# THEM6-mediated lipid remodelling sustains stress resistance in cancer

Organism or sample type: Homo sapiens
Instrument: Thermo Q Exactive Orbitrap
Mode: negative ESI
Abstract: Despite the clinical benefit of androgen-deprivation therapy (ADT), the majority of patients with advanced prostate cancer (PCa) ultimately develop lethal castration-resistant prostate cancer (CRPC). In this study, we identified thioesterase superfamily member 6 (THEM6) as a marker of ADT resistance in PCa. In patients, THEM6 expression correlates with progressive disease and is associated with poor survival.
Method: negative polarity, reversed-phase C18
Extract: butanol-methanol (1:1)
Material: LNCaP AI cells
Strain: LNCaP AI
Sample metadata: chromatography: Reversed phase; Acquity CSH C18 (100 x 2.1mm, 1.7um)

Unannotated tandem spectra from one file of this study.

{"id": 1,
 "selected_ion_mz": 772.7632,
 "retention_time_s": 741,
 "x": [442.8078,478.8284,460.8198,424.7969,96.9696,194.9468,216.9292,576.8016,176.9357,354.1710,365.2958,198.9171,84.9797,55.9429],
 "y": [100,94,87,59,58,48,23,17,13,12,10,10,9,7]}

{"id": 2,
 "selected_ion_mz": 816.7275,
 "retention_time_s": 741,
 "x": [566.7388,96.9698,301.1269,90.9090],
 "y": [100,89,53,44]}

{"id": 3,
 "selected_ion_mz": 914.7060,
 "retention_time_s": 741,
 "x": [584.7504,96.9697,620.7698,566.7432,682.7327,75.9032,140.1187,393.3621,706.2581,547.1838,328.9118,94.9985,150.0677,142.8700],
 "y": [100,100,68,63,56,55,52,52,49,48,45,42,42,41]}

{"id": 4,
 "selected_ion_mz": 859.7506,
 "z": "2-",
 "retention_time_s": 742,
 "x": [194.9471,838.7107,936.6860,176.9353,740.7283,774.1580,722.7310,1128.2872,1121.6686,630.0651,489.8685,542.0462,241.8372,230.3743,197.3846,144.8735],
 "y": [100,73,72,50,29,20,17,17,17,16,15,15,11,10,10,9]}

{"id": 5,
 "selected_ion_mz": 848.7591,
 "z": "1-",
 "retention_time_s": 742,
 "x": [456.8478,194.9472,96.9694,176.9360,402.8160,416.9519,90.9518,348.9870,546.9898,65.0664],
 "y": [100,81,67,62,20,20,19,18,18,13]}

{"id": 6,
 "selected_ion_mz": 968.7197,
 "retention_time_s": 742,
 "x": [576.8052,478.8261,176.9365,96.9695,194.9468,460.8171,342.1741,600.1023,241.8969,823.0236,143.9087,215.1944,200.2030,168.9989],
 "y": [100,30,27,27,24,23,19,19,19,18,16,16,15,15]}

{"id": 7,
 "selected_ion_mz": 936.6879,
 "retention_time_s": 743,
 "x": [910.7902,567.9097,182.1603,452.5340,96.9697],
 "y": [100,85,78,78,76]}

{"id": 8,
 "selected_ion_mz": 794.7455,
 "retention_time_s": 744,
 "x": [96.9696,526.7444,464.7904,562.7625,544.7552,580.7770,176.9357,198.9191,78.9589,562.5054,772.9526,93.0019,129.1679],
 "y": [100,49,46,45,41,38,32,26,25,23,22,19,19]}

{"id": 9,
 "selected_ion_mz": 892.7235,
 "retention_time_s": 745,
 "x": [598.7880,580.7781,96.9696,544.7554,526.7437,194.9460,216.9283,799.7239,198.9184,194.0859,87.8719,126.1648,62.0940],
 "y": [100,91,81,75,34,33,29,26,23,22,17,16,14]}

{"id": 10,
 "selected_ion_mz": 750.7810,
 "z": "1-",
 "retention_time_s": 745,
 "x": [456.8466,420.8268,96.9698,438.8361,194.9465,402.8149,318.8775,176.9360,216.9292,78.9586,244.2930,198.9182,198.1485,59.9295],
 "y": [100,57,45,45,43,29,28,26,13,8,7,7,6,5]}

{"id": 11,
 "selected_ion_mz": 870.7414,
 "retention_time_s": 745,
 "x": [576.8055,194.9469,96.9694,460.8164,478.8293,442.8082,176.9363,849.5737,221.9576,740.5929,172.7900,96.1273,78.9587,76.8829,91.9688],
 "y": [100,84,83,82,79,78,35,26,24,22,20,20,19,18,18]}

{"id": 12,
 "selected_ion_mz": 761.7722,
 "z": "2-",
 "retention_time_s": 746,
 "x": [194.9467,176.9365,838.7142,704.7058,740.7289,686.6977,896.1044,775.6954,105.2344,543.4370,153.7468,120.5708],
 "y": [100,92,85,39,37,31,21,21,18,17,17,16]}

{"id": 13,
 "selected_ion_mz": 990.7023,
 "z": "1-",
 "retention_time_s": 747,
 "x": [598.7864,194.9471,96.9701,551.9244,155.8337,650.6769,963.9534,356.2283],
 "y": [100,26,26,22,22,22,22,21]}

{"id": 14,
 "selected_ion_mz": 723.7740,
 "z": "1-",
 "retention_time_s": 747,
 "x": [96.9697,176.9365,194.9465,91.0120,377.2237,55.0099],
 "y": [100,61,27,17,17,13]}

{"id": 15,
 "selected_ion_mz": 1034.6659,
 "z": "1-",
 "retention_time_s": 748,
 "x": [680.6011,174.9718,176.9366,210.7956,114.9830],
 "y": [100,87,86,83,71]}

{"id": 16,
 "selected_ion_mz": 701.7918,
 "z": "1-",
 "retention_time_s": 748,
 "x": [96.9695,194.9467,176.9362,466.9125,121.8336,78.9588,460.4181,51.0058,50.8965],
 "y": [100,83,34,18,15,14,14,13,11]}

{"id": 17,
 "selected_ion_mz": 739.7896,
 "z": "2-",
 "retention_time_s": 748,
 "x": [194.9470,696.7646,598.7885,176.9365,580.7752,562.7717,726.8395,1291.0054,799.8460,815.5375,104.0917,456.8524,620.0394,343.0312,112.7798,309.4569,201.5958,104.1608,109.1551],
 "y": [100,81,47,47,23,18,17,16,16,15,15,14,14,13,12,12,12,11,11]}

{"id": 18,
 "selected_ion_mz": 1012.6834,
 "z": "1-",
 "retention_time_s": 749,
 "x": [96.9697,718.7528,682.7233,584.7491,876.4088,176.9360,306.8689,84.0743],
 "y": [100,87,76,69,62,57,49,47]}

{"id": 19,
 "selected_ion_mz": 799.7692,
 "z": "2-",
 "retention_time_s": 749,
 "x": [718.7466,194.9466,816.7274,176.9365,1188.1934,1089.3855,475.1189,548.9118,216.9292,206.6896,183.1422,185.8619,145.5408,117.9379],
 "y": [100,94,83,26,23,23,21,18,18,12,12,12,11,11]}

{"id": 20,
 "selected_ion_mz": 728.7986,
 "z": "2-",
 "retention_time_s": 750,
 "x": [336.8878,194.9468,434.8647,176.9364,576.8041,318.8763,1351.3014,1260.3921,138.2807,674.7847,318.1172],
 "y": [100,51,40,17,14,12,11,11,10,9,8]}

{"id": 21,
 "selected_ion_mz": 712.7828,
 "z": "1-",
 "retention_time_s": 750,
 "x": [96.9699,176.9361,194.9469,526.3103,216.9287,228.0998,160.0389,237.9293,56.0565],
 "y": [100,56,53,13,13,12,12,12,10]}

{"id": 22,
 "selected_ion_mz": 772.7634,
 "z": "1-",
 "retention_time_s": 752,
 "x": [442.8075,460.8187,478.8285,96.9696,424.7963,194.9462,176.9365,576.8046,300.8660,558.7908,216.9279,604.5481,540.7810,410.4289,78.9587,123.8637,133.8996],
 "y": [100,91,90,53,53,38,16,14,11,11,10,10,10,10,9,9,8]}

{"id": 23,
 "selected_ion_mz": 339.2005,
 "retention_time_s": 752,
 "x": [339.2003,96.9695,198.9180,302.8706,120.0893,78.9588,200.9212,173.1222,59.0659,76.8751],
 "y": [100,7,5,5,4,4,3,3,3,3]}

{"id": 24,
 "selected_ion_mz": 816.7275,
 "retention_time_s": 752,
 "x": [96.9699,584.7432,566.7377,542.4308,539.8857,460.4579,205.9456,639.2128,129.1076,392.9972,216.9286,571.6519,235.1782,449.3842,245.7805],
 "y": [100,42,41,31,30,29,28,27,27,26,25,25,25,25,24]}

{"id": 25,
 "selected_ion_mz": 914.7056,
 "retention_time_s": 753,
 "x": [96.9697,602.7632,194.9459,620.7676,566.7341,820.1943,632.2323,203.2298,735.0813],
 "y": [100,43,33,33,30,26,26,26,24]}

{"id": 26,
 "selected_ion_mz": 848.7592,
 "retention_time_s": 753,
 "x": [456.8420,194.9469,438.8352,420.8248,96.9693,554.8245,176.9359,578.4739,489.4361,213.8923,216.9290,106.1182],
 "y": [100,56,26,25,23,18,18,13,13,12,12,10]}

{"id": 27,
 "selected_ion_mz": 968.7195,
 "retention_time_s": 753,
 "x": [194.9461,576.8055,96.9695,460.8159,176.9358,935.2065,450.7891,216.9288,422.9224,109.0535,765.5671,878.1002,90.0674,269.3005],
 "y": [100,88,81,34,29,28,24,24,24,24,23,23,21,20]}

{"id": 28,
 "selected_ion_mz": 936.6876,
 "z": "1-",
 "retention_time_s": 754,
 "x": [722.7260,686.7058,91.0165,714.1380,453.7278,158.9325,236.1145,194.9450],
 "y": [100,81,64,59,56,52,51,51]}

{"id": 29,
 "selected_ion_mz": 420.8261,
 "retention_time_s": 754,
 "x": [80.9649,240.7491,162.1712,130.9133],
 "y": [100,20,18,17]}

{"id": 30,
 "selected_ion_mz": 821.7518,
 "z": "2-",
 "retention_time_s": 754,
 "x": [194.9464,958.6673,176.9358,1179.2394,605.9029,364.0409,478.2406,422.0926,283.6038,298.8844,226.6624,211.8259,171.7028,155.5533],
 "y": [100,74,34,23,17,17,16,16,16,13,13,11,11,9]}
